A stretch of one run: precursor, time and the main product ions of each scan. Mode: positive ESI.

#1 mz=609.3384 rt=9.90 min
strong (>30%): 609.3398
medium (5-30%): 607.3210
weak (<5%): 203.0524

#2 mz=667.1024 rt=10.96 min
strong (>30%): 667.1066
medium (5-30%): 609.3420 610.3426 622.0318 651.7679 652.1051
weak (<5%): 417.2550 423.2654 481.3002 651.4322

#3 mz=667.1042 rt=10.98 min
strong (>30%): 667.1052
medium (5-30%): 533.3262 609.3403 610.3400 622.0289 651.7650 665.4987

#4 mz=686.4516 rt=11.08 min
strong (>30%): 686.4500
medium (5-30%): 670.7828 671.1164 683.4241
weak (<5%): 671.4503 671.7893

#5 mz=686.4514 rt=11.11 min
strong (>30%): 686.4517
medium (5-30%): 475.2892 670.7748
weak (<5%): 216.9213 510.3421 626.8951 671.1202 683.4399

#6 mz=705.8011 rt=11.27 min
strong (>30%): 705.7992
medium (5-30%): 203.0482 690.4586
weak (<5%): 200.2406 423.2639 452.2983 510.8281 533.3358

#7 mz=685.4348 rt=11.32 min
strong (>30%): 685.4360
medium (5-30%): 683.4404
weak (<5%): 158.9639 208.8941 615.5740

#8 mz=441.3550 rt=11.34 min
strong (>30%): 441.3564
medium (5-30%): 203.0514

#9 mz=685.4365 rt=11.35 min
strong (>30%): 685.4370
weak (<5%): 683.4345

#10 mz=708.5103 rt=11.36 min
strong (>30%): 495.2661 551.3305 552.3313 607.3937 608.3973 663.4548 664.4601
medium (5-30%): 496.2717 705.8021 706.1374

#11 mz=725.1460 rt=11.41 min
strong (>30%): 685.4386 725.1454
medium (5-30%): 609.3356 686.4418 709.4644 710.1450 710.4797
weak (<5%): 481.8130 591.3755 709.8065

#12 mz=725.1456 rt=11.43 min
strong (>30%): 725.1456
medium (5-30%): 609.3415 685.4376 686.4368 709.4717 709.8204 710.1462
weak (<5%): 452.2836 649.4190

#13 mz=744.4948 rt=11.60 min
strong (>30%): 744.4969
medium (5-30%): 158.9646 510.3214 609.3394 610.3450 728.8329 729.1561
weak (<5%): 568.3795

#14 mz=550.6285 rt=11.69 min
strong (>30%): 550.6288
weak (<5%): 298.3459

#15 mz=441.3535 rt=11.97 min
strong (>30%): 441.3540
medium (5-30%): 203.0531 207.0240
weak (<5%): 200.2359

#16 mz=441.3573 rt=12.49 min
strong (>30%): 441.3560
medium (5-30%): 135.0034 203.0492 304.9821

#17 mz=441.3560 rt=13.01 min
strong (>30%): 441.3571
medium (5-30%): 135.0016 203.0531

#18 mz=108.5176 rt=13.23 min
strong (>30%): 57.9382 88.0042 97.0102 101.9476 106.0153
medium (5-30%): 90.9473 92.9476 98.0066 99.9478 102.9567

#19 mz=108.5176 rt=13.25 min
strong (>30%): 57.9385 72.9382 87.0054 88.0063 90.9485 97.0092 99.9480 101.9498 106.0147
medium (5-30%): 96.0101

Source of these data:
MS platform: maXis
Study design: Untargeted LC-MS/MS metabolomics of non-fermented liquid foods and beverages such as sauces, juices, milks and sodas, from the Global FoodOmics project. Samples are ethanol extracts of diverse food items, with blanks and a standard mix as controls.
Method: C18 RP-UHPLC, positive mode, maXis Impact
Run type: blank
Dataset: GFOP - Food - Plate8 normalLQ
